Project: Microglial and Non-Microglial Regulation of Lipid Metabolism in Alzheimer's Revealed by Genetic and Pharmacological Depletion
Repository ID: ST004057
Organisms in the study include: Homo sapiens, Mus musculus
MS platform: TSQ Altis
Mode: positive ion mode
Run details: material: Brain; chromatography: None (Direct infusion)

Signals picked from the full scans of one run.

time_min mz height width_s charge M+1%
0.13 558.8 5.6e5 4 - -
0.13 712.6 3.9e5 3 - -
0.13 510.7 5.3e5 18 - -
0.13 666.8 5.3e5 16 - -
0.13 667.3 4.5e5 5 - -
0.14 525.6 6.1e5 6 - -
0.14 596.9 5.3e5 12 - -
0.14 537.0 4.6e5 5 - -
0.14 631.9 4.2e5 2 - -
0.14 639.6 4.1e5 5 - -
0.14 671.0 4.0e5 5 - -
0.14 719.8 3.8e5 4 - -
0.15 595.2 9.3e5 19 - -
0.15 730.7 5.9e5 16 - -
0.15 678.8 5.6e5 8 - -
0.15 710.2 5.2e5 7 - -
0.15 834.3 4.4e5 3 - -
0.15 614.8 4.0e5 3 - -
0.16 723.8 6.6e5 7 - -
0.16 631.1 5.1e5 8 - -
0.17 615.4 4.1e5 16 - -
0.17 603.8 4.1e5 4 - -
0.17 889.1 4.0e5 8 - -
0.17 555.3 3.9e5 5 - -
0.17 638.7 3.9e5 8 - -
0.18 617.4 7.8e5 29 - -
0.18 734.2 6.7e5 4 - -
0.18 620.7 4.4e5 2 - -
0.18 549.1 3.9e5 5 - -
0.18 821.2 5.2e5 7 - -
0.18 700.1 4.9e5 5 - -
0.18 544.0 3.9e5 3 - -
0.18 579.2 3.9e5 15 - -
0.19 940.7 4.0e5 10 - -
0.20 543.3 6.8e5 5 - -
0.20 908.3 3.9e5 18 - -
0.20 826.9 3.8e5 7 - -
0.21 730.3 1.0e6 3 - -
0.21 551.5 6.9e5 53 - -
0.21 553.4 6.4e5 10 - -
0.21 596.2 5.4e5 12 - -
0.21 752.1 4.8e5 8 - -
0.21 600.4 4.7e5 10 - -
0.21 625.1 4.5e5 34 - -
0.21 597.4 4.4e5 11 - -
0.21 668.4 4.4e5 9 - -
0.21 605.6 4.4e5 10 - -
0.22 901.3 5.6e5 3 1 48
0.22 606.9 5.0e5 7 - -
0.22 508.7 4.1e5 4 - -
0.22 609.5 3.9e5 4 - -
0.22 948.7 3.9e5 39 - -
0.23 674.9 6.5e5 5 - -
0.23 593.0 5.2e5 14 - -
0.23 676.4 5.0e5 9 - -
0.23 561.5 4.5e5 6 - -
0.23 594.1 4.3e5 7 - -
0.23 707.9 4.1e5 5 - -
0.23 898.2 4.0e5 8 - -
0.23 583.4 3.9e5 6 - -
0.23 710.5 1.3e6 2 - -
0.23 892.5 6.0e5 8 - -
0.23 709.4 5.5e5 18 - -
0.23 690.7 4.0e5 13 - -
0.24 780.8 5.6e5 6 - -
0.24 891.4 4.1e5 295 - -
0.24 628.0 4.1e5 4 - -
0.24 519.3 3.8e5 19 - -
0.25 754.5 1.4e6 22 - -
0.25 589.1 6.4e5 9 - -
0.25 631.4 5.3e5 9 - -
0.25 582.6 4.4e5 4 - -
0.25 748.8 4.0e5 8 - -
0.25 828.7 3.9e5 8 - -
0.25 868.1 3.8e5 19 - -
0.26 514.3 5.1e5 9 - -
0.26 658.8 4.3e5 7 - -
0.26 633.8 4.3e5 4 - -
0.26 663.7 3.8e5 15 - -
0.27 734.4 1.3e6 11 1 64
0.27 923.4 4.4e5 11 - -
0.27 869.9 4.1e5 10 - -
0.27 627.7 3.8e5 6 - -
0.28 777.5 6.2e5 8 - -
0.28 550.8 7.0e5 5 - -
0.28 598.9 5.6e5 12 - -
0.28 717.6 5.0e5 8 - -
0.28 778.9 4.8e5 5 - -
0.28 857.0 4.4e5 13 - -
0.28 567.9 4.2e5 17 - -
0.28 655.2 4.2e5 16 - -
0.28 604.8 3.9e5 5 - -
0.29 707.4 5.3e5 11 - -
0.29 639.0 4.2e5 42 - -
0.29 635.1 4.0e5 15 - -
0.30 837.6 7.1e5 6 - -
0.30 643.3 6.0e5 5 1 54
0.30 538.8 4.9e5 4 - -
0.30 558.2 4.4e5 6 - -
0.31 711.5 7.7e5 6 - -
0.31 827.8 4.9e5 4 1 75
0.31 900.7 4.1e5 43 - -
0.31 904.5 4.0e5 23 - -
0.31 942.8 3.9e5 20 - -
0.32 566.2 7.7e5 27 - -
0.32 606.7 5.4e5 4 - -
0.32 810.9 5.2e5 4 - -
0.32 567.2 4.7e5 34 - -
0.32 564.2 4.7e5 13 - -
0.32 601.0 4.7e5 12 - -
0.33 722.6 9.5e5 5 - -
0.33 594.9 6.4e5 4 - -
0.33 664.6 3.8e5 14 - -
0.33 525.5 1.3e6 6 - -
0.33 749.1 5.6e5 6 - -
0.33 958.5 5.5e5 5 - -
0.34 747.1 4.3e5 7 - -
0.34 556.7 4.1e5 17 - -
0.35 537.0 5.0e5 24 - -
0.35 714.4 4.7e5 3 - -
0.35 685.2 4.0e5 31 - -
0.35 641.2 3.9e5 12 - -
0.36 506.1 5.8e5 12 - -
0.36 632.3 4.8e5 19 - -
0.36 746.2 4.3e5 9 - -
0.36 686.7 4.0e5 7 - -
0.36 590.3 3.9e5 31 - -
0.36 582.3 3.9e5 10 - -
0.37 581.4 5.4e5 5 - -
0.37 761.2 4.7e5 4 - -
0.37 515.2 4.6e5 15 - -
0.37 639.4 4.4e5 7 - -
0.37 579.9 4.2e5 23 - -
0.37 870.6 4.0e5 9 - -
0.38 613.2 6.5e5 14 - -
0.38 828.3 6.0e5 26 - -
0.38 572.9 5.2e5 9 - -
0.38 611.0 4.8e5 23 - -
0.38 751.9 4.2e5 3 - -
0.38 708.8 4.1e5 13 - -
0.38 890.8 3.9e5 12 - -
0.38 615.5 3.8e5 6 - -
0.38 753.6 1.1e6 21 - -
0.38 751.4 8.5e5 4 - -
0.38 762.1 5.7e5 5 - -
0.38 561.7 5.2e5 3 - -
0.38 943.7 4.4e5 13 1 93
0.38 802.9 4.3e5 8 - -
0.38 921.5 4.2e5 23 1 84
0.39 757.4 5.4e5 7 - -
0.39 532.4 5.2e5 18 - -
0.39 616.9 5.1e5 3 - -
0.39 635.8 4.1e5 28 - -
0.40 811.5 1.2e6 2 - -
0.40 877.4 4.4e5 36 - -
0.40 706.5 4.3e5 12 - -
0.40 576.7 4.0e5 13 - -
0.40 610.2 3.9e5 12 - -
0.40 615.0 3.9e5 29 - -
0.40 867.4 3.9e5 22 - -
0.41 711.6 6.2e5 5 - -
0.41 897.6 4.3e5 36 - -
0.41 597.9 4.0e5 22 - -
0.42 764.2 8.0e5 5 - -
0.42 843.5 6.6e5 4 - -
0.42 673.2 6.4e5 10 - -
0.42 640.9 3.8e5 5 - -
0.43 679.6 9.5e5 12 - -
0.43 515.9 6.4e5 9 - -
0.43 830.6 5.6e5 26 - -
0.43 601.4 4.7e5 8 - -
0.43 916.3 4.1e5 5 - -
0.43 928.5 6.3e5 5 - -
0.43 576.1 5.1e5 7 - -
0.43 732.8 5.0e5 7 - -
0.43 604.9 4.8e5 5 - -
0.43 510.1 4.6e5 15 - -
0.43 676.7 4.5e5 21 - -
0.43 512.6 4.5e5 7 - -
0.43 578.7 4.1e5 30 - -
0.43 663.9 4.0e5 13 - -
0.43 554.7 4.0e5 9 - -
0.43 868.4 3.8e5 8 - -
0.44 684.4 6.0e5 18 1 66
0.44 729.9 5.2e5 13 - -
0.44 687.8 5.0e5 5 - -
0.44 746.2 4.3e5 3 - -
0.44 704.6 4.3e5 7 - -
0.44 878.4 3.9e5 13 - -
0.44 648.8 3.9e5 13 - -
0.45 720.5 3.9e5 29 - -
0.46 539.2 5.9e5 24 - -
0.46 862.4 5.4e5 15 - -
0.46 595.6 5.3e5 8 - -
0.46 846.5 5.1e5 291 - -
0.46 637.3 5.0e5 28 - -
0.46 686.8 4.7e5 7 - -
0.46 618.8 4.4e5 17 - -
0.46 716.7 4.1e5 7 - -
0.46 940.4 3.9e5 10 - -
0.47 779.3 6.1e5 12 - -
0.47 924.3 5.5e5 28 1 56
0.47 588.9 4.9e5 10 - -
0.47 923.6 4.4e5 4 - -
0.47 926.5 4.4e5 36 - -
0.47 549.9 4.3e5 13 - -
0.47 927.5 4.2e5 16 - -
0.47 619.3 4.2e5 25 - -
0.47 662.0 3.9e5 7 - -
0.48 594.9 7.7e5 7 - -
0.48 667.5 7.2e5 3 - -
0.48 722.0 5.4e5 3 - -
0.48 666.7 5.1e5 7 - -
0.48 554.2 4.9e5 34 - -
0.48 609.0 4.5e5 6 - -
0.48 599.3 4.2e5 13 - -
0.48 932.7 4.1e5 16 - -
0.48 635.5 3.9e5 22 - -
0.48 873.3 3.9e5 33 - -
0.48 566.7 3.8e5 5 - -
0.49 606.3 1.2e6 5 - -
0.49 944.7 8.3e5 6 - -
0.49 607.2 8.0e5 10 - -
0.49 604.4 4.1e5 6 - -
0.49 734.6 6.3e5 6 - -
0.49 728.5 5.9e5 13 - -
0.49 731.6 5.4e5 34 - -
0.49 669.0 4.7e5 7 - -
0.49 755.7 4.3e5 5 - -
0.49 632.0 3.9e5 5 - -
0.49 594.4 3.8e5 5 - -
0.50 786.5 1.5e6 8 - -
0.50 989.4 4.5e5 11 1 58
0.50 911.5 4.3e5 18 - -
0.50 726.9 4.3e5 10 - -
0.51 705.5 8.8e5 13 - -
0.51 703.4 4.5e5 24 - -
0.51 598.8 4.4e5 3 - -
0.51 907.3 3.8e5 13 - -
0.51 671.6 3.8e5 18 - -
0.52 538.3 5.5e5 13 - -
0.52 560.7 5.4e5 13 - -
0.52 699.7 4.6e5 14 - -
0.52 710.3 4.6e5 5 - -
0.53 675.5 5.0e5 5 - -
0.53 745.8 5.0e5 6 - -
0.53 712.7 4.5e5 9 - -
0.53 698.7 4.1e5 14 - -
0.53 514.7 4.0e5 16 - -
0.53 969.6 3.9e5 23 - -
0.53 542.2 3.8e5 18 - -
0.54 870.4 4.0e5 13 - -
0.54 623.0 3.8e5 24 - -
0.54 729.2 6.9e5 6 - -
0.54 772.1 6.5e5 4 - -
0.54 746.9 4.8e5 7 - -
0.54 605.0 4.2e5 12 - -
0.54 593.6 4.2e5 4 - -
0.54 832.1 4.2e5 3 - -
0.54 904.1 4.0e5 6 - -
0.54 866.5 3.8e5 28 - -
0.55 661.1 5.8e5 8 - -
0.55 510.9 5.0e5 23 - -
0.55 896.0 4.4e5 6 - -
0.55 914.6 3.8e5 26 - -
0.55 687.2 3.8e5 16 - -
0.56 808.6 1.5e6 3 - -
0.56 576.3 9.2e5 4 - -
0.56 577.2 6.1e5 18 - -
0.56 508.7 4.7e5 4 - -
0.56 608.6 4.1e5 5 - -
0.56 615.9 4.1e5 12 - -
0.56 665.0 3.8e5 15 - -
0.57 657.3 1.5e6 3 - -
0.57 888.7 7.5e5 3 - -
0.57 544.9 5.2e5 6 - -
0.57 890.5 4.9e5 3 - -
0.57 887.7 4.3e5 9 - -
0.57 915.4 4.1e5 30 - -
0.57 874.5 4.0e5 11 - -
0.58 881.7 5.8e5 4 1 83
0.58 785.2 5.5e5 3 - -
0.58 677.4 5.0e5 16 - -
0.58 692.1 4.9e5 3 - -
0.58 634.4 4.7e5 278 - -
0.58 743.3 4.1e5 4 - -
0.58 643.9 3.9e5 22 - -
0.58 645.0 3.9e5 16 - -
0.58 604.4 3.8e5 4 - -
0.59 745.4 5.9e5 18 - -
0.59 687.5 5.2e5 8 1 54
0.59 639.3 5.2e5 10 - -
0.59 716.9 4.3e5 9 - -
0.59 949.3 3.8e5 8 - -
0.59 872.4 4.9e5 43 - -
0.59 504.9 4.6e5 10 - -
0.59 597.6 4.0e5 4 - -
0.59 854.1 3.8e5 8 - -
0.59 606.6 3.8e5 6 - -
0.60 822.3 9.3e5 12 - -
0.60 710.5 7.5e5 3 - -
0.60 802.9 5.8e5 4 - -
0.60 637.4 5.2e5 14 - -
0.60 864.5 4.7e5 10 - -
0.60 530.8 4.6e5 12 - -
0.60 727.9 4.1e5 16 - -
0.60 935.5 3.9e5 19 - -
0.60 744.9 3.9e5 8 - -
0.61 724.9 5.2e5 5 1 70
0.61 591.0 5.1e5 7 - -
0.61 592.4 4.3e5 26 - -
0.61 914.0 4.2e5 5 - -
0.61 532.5 4.2e5 7 - -
0.61 674.4 4.1e5 14 - -
0.61 901.8 4.0e5 21 - -
0.61 943.4 3.9e5 13 - -
0.61 596.8 3.8e5 6 - -
0.62 803.6 9.8e5 7 - -
0.62 532.2 8.3e5 7 - -
0.62 933.5 3.9e5 20 - -
0.63 575.3 1.1e6 9 - -
0.63 860.7 4.1e5 7 - -
0.63 600.1 3.8e5 10 - -
0.64 583.7 7.5e5 4 - -
0.64 582.9 5.7e5 22 - -
0.64 553.3 5.4e5 20 - -
0.64 598.9 4.6e5 6 - -
0.64 658.9 4.3e5 7 - -
0.64 515.4 4.2e5 3 - -
0.64 640.9 4.0e5 15 - -
0.64 920.5 3.8e5 6 - -
0.64 779.5 1.4e6 4 - -
0.64 561.3 8.5e5 6 - -
0.64 595.3 7.5e5 9 - -
0.64 755.9 5.0e5 5 - -
0.64 603.2 4.6e5 7 - -
0.64 671.3 4.3e5 265 - -
0.64 553.7 4.1e5 3 - -
0.64 899.5 4.0e5 11 - -
0.64 559.6 3.9e5 5 - -
0.65 774.9 6.6e5 4 - -
0.65 576.8 5.4e5 8 - -
0.65 594.3 4.9e5 7 - -
0.65 716.3 4.1e5 9 - -
0.65 827.1 4.1e5 3 - -
0.65 871.1 4.1e5 24 - -
0.65 611.2 4.1e5 7 - -
0.66 723.4 1.3e6 8 - -
0.66 578.9 6.5e5 5 - -
0.66 589.2 6.1e5 16 - -
0.66 748.3 5.1e5 14 - -
0.66 597.1 4.5e5 12 - -
0.66 581.5 4.2e5 21 - -
0.66 916.1 4.1e5 8 - -
0.67 617.4 7.4e5 267 - -
0.67 856.7 7.2e5 4 - -
0.67 651.6 5.9e5 4 - -
0.67 511.7 4.9e5 5 - -
0.67 600.8 4.7e5 19 - -
0.67 598.0 4.4e5 23 - -
0.67 751.2 4.2e5 3 - -
0.67 578.1 4.0e5 6 - -
0.68 833.5 1.1e6 6 - -
0.68 574.3 6.2e5 25 - -
0.68 760.9 6.1e5 10 - -
0.68 572.2 5.7e5 5 - -
0.68 809.2 4.6e5 6 - -
0.68 663.3 4.5e5 11 - -
0.68 633.1 4.5e5 6 - -
0.68 952.6 4.1e5 5 - -
0.68 691.2 4.0e5 25 - -
0.69 627.7 6.1e5 6 - -
0.69 628.3 6.0e5 5 - -
0.69 705.1 5.5e5 9 - -
0.69 626.9 5.4e5 7 - -
0.69 668.5 4.8e5 19 - -
0.69 630.3 4.6e5 262 - -
0.69 626.4 4.5e5 12 - -
0.69 721.1 4.4e5 11 - -
0.69 919.4 4.3e5 21 - -
0.69 918.6 4.2e5 17 - -
0.69 878.7 4.0e5 8 - -
0.69 638.4 4.6e5 26 - -
0.69 917.7 4.2e5 18 - -
0.69 708.6 4.1e5 5 - -
0.69 878.5 4.0e5 12 - -
0.69 938.2 3.8e5 14 1 88
0.70 822.6 9.2e5 3 - -
0.70 642.3 7.2e5 4 1 51
0.70 575.0 5.6e5 3 - -
0.70 734.0 4.4e5 4 - -
0.70 706.9 4.4e5 7 - -
0.70 730.0 4.4e5 13 - -
0.70 526.2 4.2e5 18 - -
0.70 593.9 4.2e5 20 - -
0.70 599.6 4.2e5 15 - -
0.70 934.6 4.0e5 23 - -
0.70 901.6 3.9e5 9 - -
0.70 689.0 3.8e5 7 - -
0.71 836.5 7.5e5 16 - -
